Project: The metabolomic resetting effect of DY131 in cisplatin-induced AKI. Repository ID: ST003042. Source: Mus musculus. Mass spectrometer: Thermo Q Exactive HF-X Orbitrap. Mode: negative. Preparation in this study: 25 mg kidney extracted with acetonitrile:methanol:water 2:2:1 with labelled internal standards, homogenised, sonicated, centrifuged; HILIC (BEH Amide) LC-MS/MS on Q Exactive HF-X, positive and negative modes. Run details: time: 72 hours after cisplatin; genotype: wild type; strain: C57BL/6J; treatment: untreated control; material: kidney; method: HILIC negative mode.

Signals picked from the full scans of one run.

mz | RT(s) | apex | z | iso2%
213.975 | 23 | 1.1e6 | - | -
226.874 | 24 | 8.0e6 | - | -
228.871 | 24 | 7.8e6 | - | -
188.985 | 24 | 6.8e6 | - | -
377.069 | 24 | 5.4e6 | 1 | -
349.001 | 24 | 3.3e6 | 1 | -
230.868 | 24 | 2.7e6 | - | -
207.993 | 24 | 1.7e6 | - | -
283.067 | 24 | 1.3e6 | - | -
199.996 | 25 | 6.8e7 | 2 | -
187.006 | 25 | 5.6e7 | - | -
172.990 | 25 | 1.8e7 | - | -
215.001 | 25 | 1.1e7 | - | -
333.006 | 25 | 1.1e7 | - | -
293.178 | 25 | 6.2e6 | - | -
265.148 | 25 | 6.1e6 | - | -
479.320 | 25 | 2.1e6 | - | -
205.977 | 25 | 2.1e6 | - | -
107.049 | 25 | 1.5e6 | - | -
363.018 | 25 | 9.3e5 | - | -
320.035 | 25 | 4.2e5 | - | -
160.017 | 25 | 4.1e5 | - | -
465.303 | 26 | 8.8e7 | 1 | -
321.043 | 26 | 6.5e7 | 1 | 3
463.289 | 26 | 3.2e6 | - | -
477.304 | 26 | 2.0e6 | - | -
254.012 | 26 | 1.5e6 | - | -
309.173 | 26 | 1.1e6 | - | -
307.158 | 26 | 1.1e6 | - | -
247.028 | 26 | 1.0e6 | - | -
153.018 | 26 | 8.8e5 | - | -
351.054 | 26 | 8.8e5 | - | -
239.996 | 26 | 6.8e5 | - | -
96.959 | 26 | 2.7e5 | - | -
202.017 | 27 | 7.0e6 | - | -
253.017 | 27 | 5.0e6 | - | -
233.012 | 27 | 2.8e6 | - | -
126.904 | 27 | 1.7e6 | - | -
204.980 | 27 | 3.4e5 | - | -
299.005 | 27 | 3.3e5 | - | -
325.183 | 28 | 2.0e7 | - | -
311.168 | 28 | 1.7e7 | 1 | -
339.199 | 28 | 1.4e7 | 1 | -
248.005 | 28 | 8.5e5 | - | -
230.996 | 28 | 4.2e5 | - | -
261.007 | 28 | 3.2e5 | - | -
212.001 | 29 | 1.5e8 | 1 | 4
297.152 | 29 | 6.6e6 | - | -
135.970 | 29 | 2.2e6 | - | -
218.996 | 29 | 9.4e5 | - | -
79.956 | 29 | 7.8e5 | - | -
80.964 | 29 | 2.6e5 | - | -
251.095 | 30 | 8.8e6 | - | -
165.040 | 30 | 8.3e6 | - | -
239.059 | 30 | 6.1e6 | - | -
223.028 | 30 | 6.0e6 | - | -
217.016 | 30 | 3.6e6 | - | -
112.984 | 30 | 1.6e6 | - | -
203.001 | 30 | 1.2e6 | - | -
149.008 | 30 | 1.2e6 | - | -
114.935 | 30 | 5.9e5 | - | -
795.629 | 31 | 1.2e6 | 1 | -
337.038 | 31 | 9.5e5 | - | -
116.906 | 32 | 1.0e8 | 1 | 94
120.900 | 32 | 3.4e7 | - | -
162.893 | 32 | 7.6e6 | - | -
160.896 | 32 | 6.9e6 | - | -
244.028 | 32 | 5.6e6 | 1 | -
279.995 | 32 | 4.7e6 | 1 | 8
122.897 | 32 | 3.9e6 | - | -
333.006 | 32 | 1.7e6 | - | -
92.927 | 32 | 9.1e5 | - | -
699.518 | 32 | 7.4e5 | 1 | -
192.980 | 32 | 7.0e5 | - | -
703.552 | 32 | 3.6e5 | - | -
109.051 | 32 | 2.7e5 | - | -
181.991 | 33 | 4.2e6 | - | -
762.508 | 33 | 4.8e5 | 1 | -
675.520 | 33 | 4.7e5 | - | -
725.535 | 33 | 3.5e5 | - | -
157.122 | 34 | 1.2e6 | - | -
218.996 | 34 | 1.0e6 | - | -
207.993 | 34 | 5.9e5 | - | -
119.975 | 34 | 5.6e6 | - | -
158.060 | 34 | 5.3e6 | - | -
203.996 | 34 | 7.6e5 | - | -
220.917 | 35 | 5.3e6 | - | -
222.914 | 35 | 5.2e6 | - | -
239.996 | 35 | 6.0e5 | - | -
101.060 | 35 | 4.1e5 | - | -
110.975 | 36 | 1.9e7 | - | -
153.981 | 36 | 1.2e7 | - | -
227.996 | 36 | 5.7e6 | - | -
171.011 | 36 | 2.4e6 | - | -
386.237 | 36 | 1.8e6 | - | -
388.251 | 36 | 1.3e6 | - | -
264.000 | 36 | 9.9e5 | - | -
80.964 | 36 | 9.4e5 | - | -
776.496 | 37 | 8.6e6 | - | -
817.500 | 37 | 8.4e6 | 1 | -
819.516 | 37 | 7.0e6 | 1 | -
793.500 | 37 | 3.5e6 | 1 | -
182.045 | 37 | 2.1e6 | - | -
200.885 | 37 | 7.3e5 | - | -
148.972 | 37 | 6.5e5 | - | -
226.927 | 37 | 5.3e5 | - | -
121.028 | 37 | 5.2e5 | - | -
151.039 | 37 | 4.2e5 | - | -
135.044 | 37 | 2.8e5 | - | -
255.232 | 38 | 1.3e8 | 1 | -
279.233 | 38 | 1.0e8 | 1 | -
281.248 | 38 | 9.8e7 | 1 | -
303.232 | 38 | 6.5e7 | 1 | -
327.232 | 38 | 6.0e7 | 1 | -
283.264 | 38 | 4.6e7 | 1 | -
253.217 | 38 | 1.6e7 | - | -
773.532 | 38 | 1.1e7 | - | -
305.248 | 38 | 9.4e6 | - | -
329.248 | 38 | 9.2e6 | - | -
769.500 | 38 | 5.2e6 | 1 | -
771.515 | 38 | 4.4e6 | 1 | -
249.007 | 38 | 1.9e6 | - | -
722.508 | 38 | 1.5e6 | - | -
342.247 | 38 | 1.4e6 | - | -
293.176 | 38 | 1.1e6 | - | -
358.241 | 38 | 1.0e6 | - | -
308.267 | 38 | 8.0e5 | - | -
199.169 | 38 | 7.4e5 | - | -
223.170 | 38 | 7.3e5 | - | -
171.138 | 38 | 6.6e5 | - | -
337.311 | 38 | 6.2e5 | - | -
357.278 | 38 | 5.6e5 | - | -
367.357 | 38 | 4.5e5 | - | -
592.364 | 38 | 4.3e5 | - | -
254.981 | 39 | 3.0e7 | - | -
175.024 | 39 | 1.5e6 | - | -
892.607 | 39 | 6.9e5 | 1 | -
876.609 | 39 | 6.8e5 | - | -
790.537 | 39 | 4.7e5 | - | -
890.589 | 39 | 4.5e5 | - | -
874.594 | 39 | 3.2e5 | - | -
864.573 | 40 | 4.8e6 | 1 | 26
850.595 | 40 | 3.6e6 | 1 | -
840.577 | 40 | 1.4e6 | 1 | -
788.521 | 40 | 9.9e5 | - | -
868.606 | 40 | 6.4e5 | - | -
204.980 | 40 | 3.4e5 | - | -
159.029 | 40 | 2.9e5 | - | -
127.014 | 41 | 3.1e5 | - | -
141.964 | 43 | 3.0e5 | - | -
263.023 | 44 | 2.2e6 | - | -
277.216 | 45 | 2.2e6 | - | -
269.248 | 45 | 6.6e5 | - | -
255.232 | 46 | 6.3e7 | 1 | 2
253.217 | 46 | 7.9e6 | 1 | -
115.002 | 46 | 8.1e5 | - | -
251.201 | 46 | 6.0e5 | - | -
817.501 | 46 | 5.4e5 | 1 | -
819.518 | 46 | 4.3e5 | 1 | -
373.259 | 46 | 3.7e5 | 1 | -
351.220 | 46 | 3.3e5 | - | -
95.951 | 47 | 2.3e6 | - | -
112.954 | 47 | 1.8e6 | - | -
241.216 | 47 | 9.5e5 | - | -
242.012 | 47 | 3.1e5 | - | -
227.201 | 48 | 4.5e6 | 1 | -
135.944 | 48 | 2.8e6 | - | -
778.511 | 48 | 1.1e6 | - | -
233.939 | 48 | 8.1e5 | - | -
225.185 | 48 | 7.1e5 | - | -
235.936 | 48 | 4.9e5 | - | -
187.039 | 48 | 4.8e5 | - | -
223.169 | 48 | 4.4e5 | - | -
102.018 | 48 | 2.6e5 | - | -
776.496 | 49 | 2.1e6 | 1 | -
199.169 | 49 | 1.7e6 | - | -
197.154 | 49 | 3.5e5 | - | -
146.023 | 49 | 3.3e5 | - | -
177.039 | 50 | 3.2e6 | - | -
148.039 | 50 | 9.0e5 | 1 | -
126.935 | 50 | 3.1e5 | - | -
107.049 | 50 | 3.0e5 | - | -
171.138 | 51 | 7.1e5 | - | -
175.017 | 51 | 5.7e5 | - | -
264.000 | 51 | 3.2e5 | - | -
157.122 | 53 | 2.1e6 | - | -
129.018 | 53 | 8.2e5 | - | -
205.034 | 54 | 1.7e6 | 1 | -
114.018 | 54 | 3.3e5 | - | -
265.056 | 54 | 3.0e5 | - | -
106.040 | 56 | 1.0e6 | 1 | -
158.201 | 57 | 4.1e5 | - | -
101.023 | 57 | 3.7e5 | - | -
143.107 | 58 | 1.4e6 | - | -
140.985 | 59 | 1.6e6 | - | -
358.241 | 59 | 4.6e5 | - | -
842.589 | 59 | 4.0e5 | 1 | -
116.927 | 59 | 3.7e5 | - | -
817.580 | 59 | 3.6e5 | - | -
80.916 | 60 | 1.5e7 | - | -
78.918 | 60 | 1.2e7 | - | -
129.055 | 60 | 9.2e5 | - | -
293.175 | 60 | 6.7e5 | - | -
793.500 | 60 | 6.4e5 | 1 | -
783.517 | 60 | 3.5e5 | 1 | -
797.533 | 60 | 3.1e5 | - | -
241.072 | 61 | 4.9e6 | - | -
121.039 | 61 | 4.1e6 | 1 | -
738.509 | 61 | 1.2e6 | 1 | 16
764.523 | 61 | 1.1e6 | 1 | -
762.507 | 61 | 9.3e5 | 1 | -
769.500 | 61 | 7.3e5 | - | -
181.061 | 61 | 5.9e5 | - | -
773.532 | 62 | 2.4e6 | 1 | 29
745.500 | 62 | 1.3e6 | - | -
244.137 | 62 | 7.1e5 | 1 | -
771.515 | 62 | 6.6e5 | - | -
816.577 | 62 | 6.4e5 | - | -
164.034 | 62 | 3.7e5 | - | -
747.516 | 62 | 7.5e6 | 1 | 12
145.013 | 62 | 7.5e5 | - | -
818.591 | 62 | 3.7e5 | 1 | -
239.164 | 62 | 3.1e5 | - | -
242.049 | 63 | 1.4e6 | - | -
210.007 | 63 | 1.2e6 | - | -
342.247 | 63 | 3.3e5 | 1 | -
209.066 | 64 | 5.6e5 | - | -
721.502 | 64 | 3.8e5 | - | -
876.609 | 64 | 3.7e5 | 1 | 28
892.608 | 66 | 3.3e5 | 1 | 30
850.594 | 67 | 1.8e6 | 1 | 17
868.605 | 67 | 3.8e5 | - | -
122.975 | 68 | 1.7e7 | - | -
243.044 | 68 | 4.8e5 | - | -
222.914 | 70 | 8.9e5 | 1 | 35
220.917 | 70 | 8.9e5 | - | -
124.970 | 70 | 7.7e5 | - | -
207.050 | 70 | 3.4e5 | - | -
79.956 | 71 | 4.8e5 | - | -
208.064 | 71 | 3.4e5 | - | -
109.039 | 71 | 9.9e5 | 1 | -
123.978 | 71 | 3.8e5 | - | -
101.023 | 71 | 3.6e5 | - | -
115.075 | 72 | 8.8e5 | - | -
244.046 | 73 | 1.2e6 | 1 | -
117.018 | 74 | 6.7e5 | - | -
189.003 | 74 | 3.1e5 | - | -
114.935 | 75 | 3.8e5 | - | -
147.029 | 76 | 3.6e5 | - | -
151.050 | 77 | 3.0e5 | - | -
287.007 | 77 | 2.7e5 | - | -
368.991 | 79 | 6.8e6 | 1 | 91
372.985 | 79 | 1.9e6 | - | -
310.967 | 79 | 3.1e5 | - | -
308.970 | 79 | 2.8e5 | - | -
346.944 | 81 | 3.2e5 | - | -
196.010 | 81 | 2.7e5 | - | -
111.019 | 82 | 1.0e8 | 1 | -
422.994 | 82 | 9.0e5 | 1 | 27
420.998 | 82 | 8.4e5 | - | -
916.583 | 82 | 5.0e5 | 1 | 28
902.604 | 83 | 3.3e5 | 1 | -
88.003 | 84 | 5.0e5 | - | -
163.017 | 87 | 5.2e5 | - | -
166.050 | 89 | 2.6e5 | - | -
194.048 | 89 | 5.8e5 | 1 | -
101.060 | 89 | 4.3e5 | - | -
142.013 | 90 | 5.9e5 | - | -
248.078 | 92 | 5.8e5 | 1 | -
134.046 | 93 | 3.5e6 | 1 | -
356.103 | 93 | 4.7e5 | 1 | -
308.099 | 93 | 3.0e5 | - | -
296.081 | 94 | 3.0e5 | - | -
407.064 | 94 | 2.8e5 | - | -
241.082 | 96 | 2.6e6 | 1 | -
301.103 | 96 | 7.4e5 | 1 | -
171.102 | 97 | 5.4e5 | 1 | -
175.983 | 97 | 4.9e5 | - | -
128.034 | 97 | 2.9e5 | - | -
129.018 | 98 | 1.3e6 | 1 | -
173.008 | 98 | 5.5e5 | - | -
101.023 | 98 | 5.1e5 | - | -
255.232 | 99 | 6.5e5 | - | -
233.029 | 99 | 3.7e5 | - | -
113.023 | 99 | 2.4e6 | 1 | -
766.538 | 99 | 2.3e6 | 1 | 15
764.523 | 99 | 1.9e6 | 1 | -
87.007 | 99 | 1.6e6 | - | -
762.507 | 99 | 1.6e6 | 1 | -
738.508 | 99 | 1.5e6 | 1 | 17
746.512 | 99 | 1.5e6 | 1 | -
772.527 | 99 | 1.4e6 | 1 | -
788.521 | 99 | 1.3e6 | 1 | -
206.012 | 99 | 1.1e6 | - | -
722.512 | 99 | 1.1e6 | 1 | 12
177.039 | 99 | 8.3e5 | - | -
131.034 | 99 | 7.4e5 | - | -
770.514 | 99 | 7.1e5 | 1 | -
790.538 | 99 | 7.0e5 | 1 | -
748.525 | 99 | 5.7e5 | 1 | -
142.997 | 99 | 5.5e5 | - | -
555.273 | 99 | 4.9e5 | 1 | -
85.028 | 99 | 4.4e5 | - | -
149.044 | 99 | 4.1e5 | - | -
786.508 | 99 | 3.1e5 | - | -
750.541 | 99 | 3.1e5 | - | -
237.061 | 99 | 2.9e5 | - | -
283.264 | 99 | 2.9e5 | - | -
135.970 | 100 | 2.0e6 | - | -
151.060 | 100 | 7.6e5 | - | -
115.039 | 100 | 2.9e5 | - | -
188.070 | 100 | 2.6e5 | - | -
103.002 | 103 | 1.4e6 | - | -
157.086 | 103 | 5.4e5 | - | -
75.007 | 103 | 4.3e5 | - | -
257.175 | 106 | 1.0e6 | 1 | -
227.067 | 113 | 1.5e6 | 1 | -
287.088 | 113 | 4.5e5 | 1 | -
244.137 | 113 | 3.1e5 | - | -
205.028 | 118 | 3.9e6 | - | -
242.175 | 119 | 3.1e5 | - | -
180.033 | 123 | 4.4e5 | - | -
121.028 | 124 | 1.6e6 | 1 | -
239.016 | 125 | 6.5e5 | 1 | 12
94.980 | 126 | 1.5e6 | - | -
140.009 | 133 | 5.3e5 | - | -
137.985 | 135 | 8.3e6 | 1 | -
93.972 | 135 | 2.8e5 | - | -
842.589 | 136 | 4.1e5 | - | -
844.608 | 136 | 3.3e5 | - | -
87.007 | 138 | 1.5e7 | 1 | -
188.019 | 138 | 4.2e5 | - | -
102.018 | 140 | 3.7e5 | - | -
131.070 | 141 | 6.4e5 | - | -
816.577 | 143 | 1.4e6 | - | -
177.039 | 143 | 5.1e5 | - | -
164.001 | 145 | 2.7e5 | - | -
818.591 | 146 | 8.1e5 | 1 | 16
817.580 | 147 | 6.7e5 | - | -
190.035 | 147 | 4.1e5 | - | -
99.007 | 148 | 6.8e5 | - | -
159.029 | 148 | 2.9e5 | - | -
792.577 | 150 | 1.2e6 | 1 | 13
117.018 | 152 | 4.4e5 | - | -
301.092 | 153 | 4.4e5 | 1 | -
361.113 | 153 | 3.4e5 | 1 | -
300.039 | 154 | 1.2e6 | - | -
141.016 | 154 | 8.9e5 | - | -
267.108 | 154 | 3.8e5 | 1 | -
145.024 | 154 | 2.9e5 | - | -
185.021 | 155 | 3.4e5 | - | -
85.028 | 155 | 2.8e5 | - | -
197.031 | 156 | 6.7e6 | 1 | -
131.034 | 156 | 1.0e6 | - | -
165.004 | 156 | 2.8e5 | - | -
149.044 | 157 | 4.6e6 | 1 | -
209.066 | 157 | 3.3e6 | 1 | -
89.023 | 157 | 1.8e6 | 1 | -
238.144 | 157 | 3.8e5 | - | -
113.023 | 158 | 1.1e6 | - | -
124.990 | 158 | 3.1e7 | 1 | 5
106.980 | 158 | 2.6e5 | - | -
874.593 | 159 | 8.7e5 | 1 | -
119.034 | 160 | 1.4e6 | - | -
555.273 | 161 | 1.7e6 | 1 | -
772.528 | 162 | 4.2e6 | 1 | -
876.609 | 162 | 1.2e6 | 1 | 24
770.514 | 163 | 2.0e6 | 1 | -
892.608 | 163 | 1.1e6 | 1 | 21
750.541 | 163 | 7.0e5 | 1 | -
890.592 | 163 | 6.1e5 | 1 | -
244.975 | 163 | 3.9e5 | - | -
746.512 | 164 | 4.2e6 | 1 | 28
888.577 | 164 | 3.8e5 | 1 | -
848.581 | 164 | 3.1e5 | 1 | -
850.594 | 165 | 6.1e6 | 1 | 17
722.512 | 165 | 3.1e6 | 1 | 12
868.605 | 165 | 1.3e6 | 1 | -
864.572 | 166 | 6.9e6 | 1 | 26
117.055 | 166 | 3.7e6 | 1 | -
509.289 | 166 | 3.5e5 | 1 | -
788.521 | 167 | 3.5e6 | 1 | -
790.539 | 167 | 1.8e6 | 1 | -
840.577 | 167 | 4.1e6 | 1 | -
786.508 | 167 | 7.4e5 | 1 | -
822.565 | 167 | 4.0e5 | 1 | -
766.539 | 168 | 8.8e6 | 1 | 13
764.523 | 168 | 6.1e6 | 1 | -
507.271 | 168 | 4.8e5 | 1 | -
838.558 | 168 | 3.5e5 | - | -
762.507 | 169 | 5.3e6 | 1 | -
842.588 | 169 | 1.9e6 | 1 | -
844.608 | 169 | 1.4e6 | 1 | 30
760.493 | 169 | 5.0e5 | 1 | -
738.508 | 170 | 6.5e6 | 1 | 17
818.591 | 171 | 2.9e6 | 1 | 13
736.493 | 171 | 7.0e5 | - | -
816.577 | 172 | 5.4e6 | 1 | -
742.538 | 173 | 8.1e5 | 1 | -
790.559 | 173 | 5.0e5 | - | -
